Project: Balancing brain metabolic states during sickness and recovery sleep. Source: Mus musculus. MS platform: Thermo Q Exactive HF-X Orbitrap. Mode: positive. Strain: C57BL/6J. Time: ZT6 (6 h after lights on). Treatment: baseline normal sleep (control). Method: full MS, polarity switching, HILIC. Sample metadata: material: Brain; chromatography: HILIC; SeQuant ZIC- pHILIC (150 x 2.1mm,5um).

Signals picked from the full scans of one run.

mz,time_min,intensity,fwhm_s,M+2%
834.7382,16.07,1.5e5,10,-
631.7737,16.07,1.5e5,10,-
167.1542,16.07,1.4e5,103,-
604.7730,16.09,3.7e5,20,-
432.8632,16.09,3.7e5,23,-
790.7744,16.09,2.8e5,19,-
198.9488,16.09,1.7e5,21,-
664.8007,16.09,1.6e5,8,-
342.8860,16.09,1.5e5,15,-
896.7382,16.09,1.2e5,14,-
644.7915,16.11,4.8e5,20,-
516.8198,16.11,3.3e5,20,-
722.8012,16.11,2.5e5,15,-
764.7921,16.11,2.0e5,15,-
748.7831,16.11,1.7e5,17,-
695.8010,16.11,1.7e5,7,-
392.8448,16.13,1.9e6,23,-
498.8089,16.15,5.5e5,21,-
282.9093,16.15,3.1e5,26,-
462.8199,16.15,1.7e5,7,-
144.0653,16.15,1.5e5,5,-
502.8119,16.15,1.2e5,5,-
135.1015,16.17,2.7e6,12,-
590.7904,16.17,4.3e5,10,-
568.8087,16.17,4.2e5,7,-
356.8555,16.17,3.5e5,8,-
652.7909,16.17,2.6e5,9,-
546.8012,16.17,2.4e5,8,-
758.7548,16.17,1.8e5,9,-
714.7913,16.17,1.6e5,11,-
820.7555,16.17,1.6e5,5,-
798.7737,16.17,1.4e5,9,-
484.8263,16.18,9.0e5,10,-
546.8268,16.18,5.8e5,8,-
506.8082,16.18,5.2e5,9,-
290.8838,16.18,5.2e5,9,-
630.8089,16.18,3.1e5,8,-
396.8480,16.18,2.5e5,9,-
766.7540,16.18,2.3e5,7,-
788.7357,16.18,1.7e5,5,-
850.7363,16.18,1.4e5,5,-
524.8194,16.18,1.3e5,6,-
462.8442,16.20,1.9e6,8,-
250.8914,16.20,6.8e5,9,-
660.7899,16.20,6.4e5,7,-
682.7718,16.20,6.3e5,7,-
448.8110,16.20,2.5e5,7,-
902.6999,16.20,1.9e5,6,-
858.7355,16.20,1.8e5,6,-
606.7643,16.20,1.8e5,6,-
418.8805,16.22,2.3e6,9,-
440.8624,16.22,1.9e6,9,-
638.8079,16.22,7.4e5,7,-
78.9556,16.22,7.0e5,15,-
184.9199,16.22,6.5e5,10,-
342.8470,16.22,4.9e5,8,-
408.8186,16.22,3.3e5,7,-
522.7820,16.22,2.6e5,6,-
880.7176,16.22,2.0e5,6,-
836.7538,16.22,1.9e5,7,-
584.7830,16.22,1.4e5,6,-
646.7826,16.22,1.3e5,5,-
396.8986,16.24,2.6e6,10,-
280.8726,16.24,1.8e6,7,-
478.8182,16.24,8.9e5,8,-
302.8545,16.24,8.6e5,8,-
616.8261,16.24,7.5e5,8,-
500.8001,16.24,4.0e5,7,-
676.7639,16.24,3.8e5,6,-
698.7462,16.24,2.7e5,7,-
562.8006,16.24,2.6e5,7,-
146.9255,16.24,2.4e5,9,-
814.7718,16.24,2.3e5,7,-
426.8551,16.24,2.2e5,8,-
306.8577,16.24,1.7e5,7,-
874.7091,16.24,1.4e5,5,-
424.7926,16.24,1.4e5,6,-
510.8376,16.24,1.3e5,6,-
282.8708,16.24,1.2e5,6,-
258.8908,16.26,2.5e6,9,-
456.8363,16.26,1.5e6,7,-
594.8443,16.26,8.3e5,8,-
632.8000,16.26,7.1e5,9,-
654.7821,16.26,5.7e5,7,-
200.8937,16.26,3.3e5,8,-
358.8209,16.26,2.8e5,7,-
770.8086,16.26,2.5e5,30,-
792.7904,16.26,2.4e5,8,-
714.7200,16.26,2.4e5,6,-
266.8654,16.26,2.3e5,8,-
516.7741,16.26,2.1e5,6,-
852.7273,16.26,1.7e5,5,-
442.8294,16.26,1.3e5,7,-
434.8544,16.28,1.7e6,11,-
472.8102,16.28,8.4e5,10,-
494.7921,16.28,5.2e5,9,-
670.7559,16.28,4.3e5,9,-
318.8284,16.28,4.0e5,8,-
692.7380,16.28,2.8e5,7,-
808.7642,16.28,2.5e5,11,-
